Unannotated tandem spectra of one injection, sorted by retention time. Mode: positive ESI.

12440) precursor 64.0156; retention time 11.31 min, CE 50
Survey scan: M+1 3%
57.5386 1.00

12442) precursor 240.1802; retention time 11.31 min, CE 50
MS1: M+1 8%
50.3135 0.86, 52.0100 0.85, 62.5121 1.00, 68.0408 0.86, 69.5405 0.78, 220.7174 0.88

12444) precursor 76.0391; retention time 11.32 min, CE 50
41.5923 0.82, 47.4089 0.80, 47.8341 0.76, 66.1943 0.80, 76.0388 1.00

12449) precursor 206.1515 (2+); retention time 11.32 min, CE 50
58.0651 0.26, 84.0808 0.43, 146.1462 0.16, 206.1516 1.00, 241.1538 0.19, 256.2822 0.17, 258.0983 0.17, 283.0908 0.18, 294.9828 0.20, 325.3001 0.16

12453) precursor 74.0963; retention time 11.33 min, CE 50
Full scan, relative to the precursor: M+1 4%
46.0651 0.11, 74.0964 1.00

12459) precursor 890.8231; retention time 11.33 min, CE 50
630.9952 1.00

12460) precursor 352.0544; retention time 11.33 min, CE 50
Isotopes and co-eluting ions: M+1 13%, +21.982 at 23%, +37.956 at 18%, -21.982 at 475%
94.1159 0.61, 115.2090 0.62, 223.0119 1.00, 329.7036 0.67

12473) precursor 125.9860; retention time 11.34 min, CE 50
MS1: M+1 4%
58.5201 0.20, 84.9596 0.38, 108.0440 1.00, 108.7680 0.21

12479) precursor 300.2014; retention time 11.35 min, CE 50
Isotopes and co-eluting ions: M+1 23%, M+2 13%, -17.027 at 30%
53.5847 0.88, 55.7879 0.91, 74.2109 0.92, 89.0602 0.99, 142.9868 1.00

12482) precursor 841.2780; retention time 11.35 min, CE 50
93.0443 0.16, 110.0711 1.00, 120.0814 0.14, 129.1021 0.31

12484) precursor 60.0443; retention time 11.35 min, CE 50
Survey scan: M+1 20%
42.0338 0.02, 43.0178 0.34, 60.0443 1.00

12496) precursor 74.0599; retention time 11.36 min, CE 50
46.0650 1.00, 74.0601 0.07

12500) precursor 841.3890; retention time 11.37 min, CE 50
110.0713 1.00, 129.1013 0.29, 198.9921 0.16, 375.8555 0.19, 460.2692 0.18

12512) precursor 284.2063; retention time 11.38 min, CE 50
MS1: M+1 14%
62.9176 0.79, 74.9446 0.87, 93.9960 1.00, 139.9417 0.94, 155.9000 0.86

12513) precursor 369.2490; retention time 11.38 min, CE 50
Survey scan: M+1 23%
58.0653 0.54, 74.8863 0.17, 84.0806 1.00, 235.1137 0.15, 369.2520 0.67

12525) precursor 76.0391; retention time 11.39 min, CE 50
52.8631 1.00

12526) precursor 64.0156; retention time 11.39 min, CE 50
47.9315 0.82, 54.8275 1.00, 57.7570 0.81, 59.4727 0.95

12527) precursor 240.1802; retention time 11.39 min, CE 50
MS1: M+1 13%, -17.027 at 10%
63.8590 0.91, 78.1386 1.00, 97.6365 0.90, 154.2834 0.95, 164.8567 0.89

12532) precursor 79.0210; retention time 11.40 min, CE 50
63.9979 0.22, 79.0212 1.00

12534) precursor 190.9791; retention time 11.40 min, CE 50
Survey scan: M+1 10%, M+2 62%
89.2604 1.00, 105.9633 0.99

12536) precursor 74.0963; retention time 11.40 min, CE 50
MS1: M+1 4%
46.0650 0.11, 74.0964 1.00

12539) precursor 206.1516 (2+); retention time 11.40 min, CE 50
58.0650 0.44, 60.0808 0.09, 70.0652 0.24, 84.0806 0.46, 128.1075 0.04, 138.0918 0.05, 184.1585 0.05, 206.1518 1.00, 219.7251 0.04, 241.1549 0.16

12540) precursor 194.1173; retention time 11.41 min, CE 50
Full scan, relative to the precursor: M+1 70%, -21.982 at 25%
58.0652 0.22, 107.0495 0.21, 110.1171 0.07, 135.0441 1.00, 194.1174 0.70

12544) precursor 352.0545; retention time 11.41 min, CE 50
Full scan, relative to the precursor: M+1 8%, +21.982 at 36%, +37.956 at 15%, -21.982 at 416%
59.2173 0.78, 62.4135 0.91, 67.4226 1.00, 159.8855 0.83, 164.2004 0.87, 203.5739 0.94, 240.5006 0.97, 273.3387 0.82

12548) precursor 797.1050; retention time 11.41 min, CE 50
84.0807 0.74, 110.0713 1.00, 120.0806 0.52, 135.1262 0.47

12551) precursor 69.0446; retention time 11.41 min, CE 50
52.4504 0.13, 56.1025 0.13, 69.0446 1.00

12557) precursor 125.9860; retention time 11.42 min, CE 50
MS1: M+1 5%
60.9728 0.22, 84.9600 0.27, 108.0444 1.00

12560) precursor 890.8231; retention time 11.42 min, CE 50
977.8015 0.82, 2867.3762 0.97, 5101.3965 1.00

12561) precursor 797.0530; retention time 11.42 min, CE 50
84.0806 0.60, 86.0958 0.62, 110.0716 1.00, 120.0810 0.45, 206.8232 0.40, 545.0698 0.43

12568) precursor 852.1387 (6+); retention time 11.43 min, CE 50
516.0237 0.81, 696.0051 0.79, 787.7627 0.89, 896.5316 0.83, 1137.5017 0.74, 3917.4224 1.00

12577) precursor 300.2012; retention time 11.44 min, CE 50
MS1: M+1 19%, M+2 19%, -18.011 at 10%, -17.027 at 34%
81.8803 0.79, 100.8931 0.86, 156.0269 1.00, 244.2889 0.94

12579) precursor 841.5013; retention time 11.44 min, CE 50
587.7803 1.00

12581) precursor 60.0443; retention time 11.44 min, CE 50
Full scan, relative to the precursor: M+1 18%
42.0338 0.02, 43.0178 0.32, 60.0443 1.00

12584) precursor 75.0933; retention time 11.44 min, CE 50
43.1586 0.27, 46.0287 0.24, 46.0650 0.80, 46.9406 0.25, 47.0683 1.00, 55.5885 0.24, 61.6922 0.24, 69.3805 0.21

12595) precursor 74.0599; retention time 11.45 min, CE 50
46.0651 1.00, 74.0599 0.06

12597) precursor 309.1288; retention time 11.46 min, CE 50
51.9520 0.31, 56.5437 0.31, 58.6212 0.33, 76.0216 1.00, 84.0446 0.83, 111.2778 0.34, 149.6081 0.30

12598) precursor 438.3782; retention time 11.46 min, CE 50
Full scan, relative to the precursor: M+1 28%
89.0600 1.00, 94.8457 0.82, 211.6405 0.86, 302.6768 0.92

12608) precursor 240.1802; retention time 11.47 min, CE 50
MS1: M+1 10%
54.6193 0.97, 66.8685 0.87, 80.9100 1.00, 124.0376 0.95, 166.3972 0.84, 172.9160 0.99

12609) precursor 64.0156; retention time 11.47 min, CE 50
42.8022 1.00

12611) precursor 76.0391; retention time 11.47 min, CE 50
75.6601 0.63, 76.0392 1.00

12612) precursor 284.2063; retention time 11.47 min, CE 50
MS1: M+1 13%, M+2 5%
54.6713 1.00, 81.6294 0.87, 139.9001 0.93, 260.1454 0.86, 273.7997 0.93

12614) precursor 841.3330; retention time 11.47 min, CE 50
567.5456 1.00

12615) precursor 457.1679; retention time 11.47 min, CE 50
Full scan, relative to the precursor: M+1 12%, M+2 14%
71.8290 0.92, 73.0869 0.77, 128.6388 0.93, 137.2386 0.81, 222.0703 1.00, 264.3114 0.89, 320.4331 0.96

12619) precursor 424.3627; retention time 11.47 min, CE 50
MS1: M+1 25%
53.4841 0.83, 54.3273 0.80, 56.7547 0.91, 68.8056 0.92, 75.0359 0.82, 77.4610 0.79, 79.4401 0.88, 98.3464 0.86, 133.7918 1.00, 342.3258 0.94

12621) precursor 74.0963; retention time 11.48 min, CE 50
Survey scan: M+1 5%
46.0650 0.11, 74.0964 1.00

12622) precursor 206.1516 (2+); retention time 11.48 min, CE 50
58.0650 0.34, 60.0806 0.10, 70.0650 0.19, 84.0807 0.41, 128.1067 0.03, 138.0914 0.05, 183.1485 0.02, 184.1575 0.06, 206.1517 1.00, 241.1544 0.11

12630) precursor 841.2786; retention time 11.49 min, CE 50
563.9537 1.00

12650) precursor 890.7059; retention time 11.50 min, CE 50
419.7696 0.84, 433.9485 1.00, 476.2542 0.90, 506.6107 0.88, 529.3815 0.82, 567.7566 0.83, 600.4824 0.83, 669.2440 0.83, 701.2026 0.83, 862.1880 0.83

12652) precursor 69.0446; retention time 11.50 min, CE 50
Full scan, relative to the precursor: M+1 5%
43.7299 0.10, 46.6732 0.12, 46.7194 0.11, 55.1291 0.12, 59.9160 0.12, 69.0447 1.00

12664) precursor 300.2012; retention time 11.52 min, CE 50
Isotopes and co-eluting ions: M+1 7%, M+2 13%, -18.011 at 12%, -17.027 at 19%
75.3913 0.86, 148.5955 1.00

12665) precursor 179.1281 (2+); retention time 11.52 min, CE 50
70.0651 0.80, 84.0808 1.00, 93.4921 0.43, 106.6946 0.42, 127.8548 0.43, 179.1281 0.52

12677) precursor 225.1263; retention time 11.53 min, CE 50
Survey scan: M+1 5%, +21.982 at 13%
54.9607 0.30, 58.0653 0.97, 168.0691 1.00, 225.1293 0.53

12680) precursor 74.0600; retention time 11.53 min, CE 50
46.0651 1.00, 74.0600 0.06

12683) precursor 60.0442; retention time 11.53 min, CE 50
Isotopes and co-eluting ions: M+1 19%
42.0338 0.03, 43.0178 0.37, 60.0443 1.00

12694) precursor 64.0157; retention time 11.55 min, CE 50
44.8261 0.81, 57.8205 1.00

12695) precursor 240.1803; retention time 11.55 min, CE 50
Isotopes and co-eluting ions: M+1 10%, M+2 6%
51.5378 0.77, 70.5378 0.94, 107.4766 0.89, 114.1709 0.98, 150.6552 0.88, 158.7796 1.00, 177.7359 0.87, 183.0723 0.98, 184.6786 0.86

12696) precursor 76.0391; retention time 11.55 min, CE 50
49.6027 0.84, 53.5796 0.99, 61.8626 1.00

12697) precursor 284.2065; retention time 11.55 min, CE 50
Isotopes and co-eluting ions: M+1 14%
63.0697 0.92, 116.3160 1.00, 138.8967 0.98, 157.3458 0.85

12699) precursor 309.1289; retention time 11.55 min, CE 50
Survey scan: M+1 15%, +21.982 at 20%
59.0491 1.00, 65.2681 0.67, 70.8077 0.58, 258.4954 0.59

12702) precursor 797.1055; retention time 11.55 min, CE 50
84.0812 0.38, 86.0963 0.49, 110.0715 1.00, 129.1021 0.31, 399.4325 0.27

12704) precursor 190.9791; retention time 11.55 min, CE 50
47.7465 0.74, 59.2885 0.69, 65.3111 0.82, 71.1262 0.69, 75.3810 0.69, 105.9635 1.00, 112.7576 0.68, 127.2369 0.84

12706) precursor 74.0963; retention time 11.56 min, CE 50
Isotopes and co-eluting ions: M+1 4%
46.0651 0.11, 74.0964 1.00

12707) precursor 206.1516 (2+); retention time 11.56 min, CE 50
58.0651 0.35, 60.0807 0.10, 70.0651 0.19, 84.0807 0.38, 128.1068 0.04, 138.0907 0.05, 183.1490 0.03, 184.1567 0.06, 206.1520 1.00, 241.1545 0.14

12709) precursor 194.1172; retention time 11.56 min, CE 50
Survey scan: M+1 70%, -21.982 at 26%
57.9557 0.07, 58.0651 0.37, 107.0493 0.22, 135.0439 1.00, 194.1178 0.56

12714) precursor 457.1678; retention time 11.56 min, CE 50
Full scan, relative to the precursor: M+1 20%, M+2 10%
53.9883 0.48, 56.9783 0.40, 58.0650 0.65, 127.0326 0.68, 203.9199 0.41, 251.0426 0.69, 267.0389 0.41, 310.1152 1.00, 322.3143 0.49

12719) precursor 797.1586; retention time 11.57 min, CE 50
84.0807 0.82, 86.0964 0.60, 110.0716 1.00, 143.8844 0.33, 398.0847 0.36

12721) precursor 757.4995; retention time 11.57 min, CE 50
94.1021 1.00, 117.8559 0.84, 232.1116 0.77

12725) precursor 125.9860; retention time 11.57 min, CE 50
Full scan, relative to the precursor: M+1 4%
47.2817 0.20, 54.1817 0.19, 56.5358 0.22, 57.8156 0.21, 75.3672 0.20, 84.7112 0.17, 94.0030 0.21, 108.0440 1.00, 111.2989 0.18, 112.6303 0.21

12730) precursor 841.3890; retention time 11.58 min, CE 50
1766.5164 0.89, 3016.9565 0.94, 4130.4492 1.00

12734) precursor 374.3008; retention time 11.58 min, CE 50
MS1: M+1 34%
65.1274 0.82, 110.5547 0.99, 178.7159 1.00, 179.6905 0.84, 270.9945 0.87

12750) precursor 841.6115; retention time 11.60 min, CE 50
681.0941 1.00

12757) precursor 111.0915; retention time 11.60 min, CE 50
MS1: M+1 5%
70.0651 0.19, 111.0916 1.00

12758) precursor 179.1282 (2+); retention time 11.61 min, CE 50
67.0543 0.30, 70.0652 0.44, 84.0807 1.00, 92.0785 0.25, 147.6127 0.23, 152.0704 0.32, 179.1288 0.25, 228.1711 0.35, 229.1545 0.26, 340.2226 0.20

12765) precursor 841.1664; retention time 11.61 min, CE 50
406.6371 0.87, 487.3149 0.89, 503.4674 0.97, 506.3195 0.90, 528.6080 1.00, 541.6719 0.96, 593.2250 0.88, 670.8887 0.83, 690.5341 0.88, 804.4525 0.90

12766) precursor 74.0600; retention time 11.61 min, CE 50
46.0650 1.00, 74.0603 0.07

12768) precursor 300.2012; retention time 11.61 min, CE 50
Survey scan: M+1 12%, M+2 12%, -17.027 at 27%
68.6231 0.85, 95.6428 0.94, 98.3760 0.83, 228.4319 1.00

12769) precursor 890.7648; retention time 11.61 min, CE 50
400.9315 0.76, 463.3225 0.72, 468.7308 0.65, 504.8652 0.85, 521.8925 0.68, 625.4876 1.00, 823.2155 0.82, 847.3715 0.76

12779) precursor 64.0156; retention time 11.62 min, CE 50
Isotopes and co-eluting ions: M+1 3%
53.8729 1.00

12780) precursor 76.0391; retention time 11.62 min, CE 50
42.0636 0.72, 46.7409 0.65, 66.8864 0.68, 76.0393 1.00

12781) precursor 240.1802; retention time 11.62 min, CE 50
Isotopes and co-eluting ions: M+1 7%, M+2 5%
58.0650 1.00, 58.9485 0.76, 151.1288 0.74

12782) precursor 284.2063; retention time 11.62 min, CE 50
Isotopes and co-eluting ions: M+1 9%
83.1225 0.95, 86.9579 0.88, 156.8151 0.91, 164.3794 1.00

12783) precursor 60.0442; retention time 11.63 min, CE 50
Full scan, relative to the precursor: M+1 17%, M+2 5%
42.0337 0.03, 43.0178 0.38, 60.0443 1.00

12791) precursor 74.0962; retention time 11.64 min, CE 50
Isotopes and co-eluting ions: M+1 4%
46.0651 0.11, 74.0964 1.00

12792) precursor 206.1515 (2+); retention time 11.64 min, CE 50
58.0651 0.32, 60.0807 0.11, 70.0650 0.17, 84.0807 0.36, 128.1071 0.04, 138.0906 0.04, 183.1500 0.03, 184.1569 0.08, 206.1519 1.00, 241.1545 0.12

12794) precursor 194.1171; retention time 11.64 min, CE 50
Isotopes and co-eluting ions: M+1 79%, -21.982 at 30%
58.0651 0.31, 107.0496 0.22, 135.0441 1.00, 194.1173 0.56

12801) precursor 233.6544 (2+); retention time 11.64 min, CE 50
52.7605 0.55, 65.1192 0.64, 70.0651 1.00, 74.9979 0.61, 86.8500 0.55, 94.4654 0.62, 108.5449 0.65, 136.9115 0.64, 327.5962 0.59, 399.1964 0.61

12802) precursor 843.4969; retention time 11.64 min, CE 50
90.5152 0.43, 110.0712 1.00, 127.2985 0.48, 277.4915 0.54

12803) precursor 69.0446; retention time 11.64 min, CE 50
56.5416 0.11, 57.1161 0.11, 59.2627 0.12, 66.2641 0.12, 69.0447 1.00

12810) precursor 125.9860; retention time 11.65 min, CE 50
41.0476 0.22, 80.0494 0.22, 89.8662 0.21, 108.0442 1.00

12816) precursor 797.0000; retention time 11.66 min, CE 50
84.0807 0.93, 86.0966 0.60, 98.2801 0.33, 110.0716 1.00, 182.4292 0.34, 221.4748 0.38

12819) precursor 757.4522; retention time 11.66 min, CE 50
110.0715 1.00, 277.7344 0.86, 517.4683 0.94, 537.9954 0.82, 729.9378 0.87

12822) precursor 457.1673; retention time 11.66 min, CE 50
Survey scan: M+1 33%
69.6459 0.94, 79.7767 0.81, 109.4754 0.85, 128.1744 0.96, 131.7144 0.96, 140.5188 0.85, 171.0952 1.00, 220.3913 0.94

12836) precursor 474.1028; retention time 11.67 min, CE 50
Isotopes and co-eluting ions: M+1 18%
52.4535 0.71, 52.5151 0.79, 55.6308 0.77, 128.4027 0.75, 149.2394 0.97, 184.0733 1.00, 391.0800 0.73

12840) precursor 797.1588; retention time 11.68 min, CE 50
84.0807 0.74, 86.0959 0.43, 89.9972 0.35, 110.0716 1.00, 129.1029 0.31, 340.4231 0.38, 398.7261 0.33, 631.7223 0.33, 672.9425 0.35

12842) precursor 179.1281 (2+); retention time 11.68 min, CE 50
67.0541 0.25, 70.0651 0.42, 84.0807 1.00, 92.0781 0.18, 147.6124 0.26, 152.0704 0.32, 179.1283 0.42, 183.1489 0.17, 228.1705 0.41, 229.1532 0.27

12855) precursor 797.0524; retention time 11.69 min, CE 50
417.8652 0.84, 437.1043 0.97, 449.1660 1.00, 454.3312 0.86, 527.5443 0.85, 611.0879 0.95, 618.0534 0.83, 647.1191 0.87, 703.2428 0.99, 738.4561 0.84

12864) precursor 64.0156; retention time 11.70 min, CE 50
43.6709 1.00, 58.6832 0.92, 60.1929 0.97

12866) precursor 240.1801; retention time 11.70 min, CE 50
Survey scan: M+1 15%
57.7565 0.56, 58.0651 1.00

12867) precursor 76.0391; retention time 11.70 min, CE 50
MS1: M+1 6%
54.7448 0.55, 65.4330 0.57, 76.0394 1.00

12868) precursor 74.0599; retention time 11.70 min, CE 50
46.0651 1.00, 74.0601 0.08

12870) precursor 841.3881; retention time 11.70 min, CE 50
1026.7739 0.81, 5482.8047 1.00

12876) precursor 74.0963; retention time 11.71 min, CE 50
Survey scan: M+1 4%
46.0651 0.11, 74.0964 1.00

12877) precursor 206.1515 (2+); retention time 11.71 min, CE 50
58.0650 0.31, 60.0807 0.10, 70.0650 0.18, 84.0807 0.37, 128.1067 0.03, 138.0912 0.04, 183.1486 0.04, 184.1564 0.06, 206.1518 1.00, 241.1544 0.14

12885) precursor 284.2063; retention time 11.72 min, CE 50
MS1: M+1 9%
54.5823 1.00, 104.9705 1.00, 114.5152 1.00, 220.1413 0.91

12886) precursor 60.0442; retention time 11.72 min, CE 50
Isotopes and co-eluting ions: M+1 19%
42.0338 0.02, 43.0178 0.36, 60.0443 1.00

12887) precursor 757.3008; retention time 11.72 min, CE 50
84.0812 0.82, 103.0859 0.68, 110.0709 1.00, 157.9139 0.73, 323.1772 0.71

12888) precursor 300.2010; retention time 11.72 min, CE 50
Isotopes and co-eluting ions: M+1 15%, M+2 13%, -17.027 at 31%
50.3623 0.92, 54.3041 0.82, 77.0576 0.89, 102.6942 1.00, 103.1153 0.84, 103.7310 0.89, 138.4991 0.90, 144.4733 0.93, 145.5399 0.84, 168.4080 0.97

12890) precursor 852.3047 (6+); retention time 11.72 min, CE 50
426.2929 1.00, 592.2090 0.93, 705.9288 1.00

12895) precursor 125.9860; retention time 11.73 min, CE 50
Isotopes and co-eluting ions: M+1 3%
75.0381 0.17, 80.0499 0.21, 84.9598 0.24, 108.0442 1.00

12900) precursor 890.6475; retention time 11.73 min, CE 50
521.7815 1.00

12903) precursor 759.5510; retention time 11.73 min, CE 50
94.0976 1.00, 128.0558 0.66, 189.0909 0.57, 400.4618 0.64, 686.3289 0.70

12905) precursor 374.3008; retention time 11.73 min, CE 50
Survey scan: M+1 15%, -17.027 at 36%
53.0852 1.00, 66.0123 0.85, 68.7474 0.87, 89.3989 0.88, 94.5401 0.91, 156.1400 0.95, 169.8800 0.93

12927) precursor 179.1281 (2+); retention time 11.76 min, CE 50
67.0542 0.29, 70.0651 0.40, 84.0807 1.00, 85.0647 0.18, 92.0782 0.19, 147.6125 0.29, 152.0706 0.32, 179.1286 0.51, 228.1706 0.44, 229.1541 0.31

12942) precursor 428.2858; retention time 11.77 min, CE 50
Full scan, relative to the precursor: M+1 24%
67.0701 0.28, 70.0653 1.00, 72.0802 0.30, 272.8436 0.30, 272.9707 0.49, 428.2861 0.91

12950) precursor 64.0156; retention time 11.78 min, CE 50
42.4454 1.00, 49.1496 0.80

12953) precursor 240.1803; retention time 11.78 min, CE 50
52.8489 0.81, 58.0651 1.00, 84.7131 0.92, 120.5544 0.78, 197.4313 0.83, 238.1299 0.79

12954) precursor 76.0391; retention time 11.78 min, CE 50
53.1160 0.63, 58.0652 1.00, 76.0392 0.86

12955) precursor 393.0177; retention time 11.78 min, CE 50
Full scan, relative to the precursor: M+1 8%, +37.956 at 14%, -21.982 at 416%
68.8920 0.38, 88.8966 0.34, 124.9376 0.62, 142.9486 0.55, 159.0268 0.46, 181.0101 0.58, 251.1693 0.49, 256.9815 0.56, 322.2526 1.00

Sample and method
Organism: Homo sapiens (uninfected)
Acquired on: Thermo Orbitrap Exploris 240
Sample: time: 12 h; health: uninfected; material: red blood cells; treatment: vehicle (DMSO); chromatography: HILIC; Atlantis Premier BEH Z-HILIC (100 x 2.1mm, 1.7um)
Title: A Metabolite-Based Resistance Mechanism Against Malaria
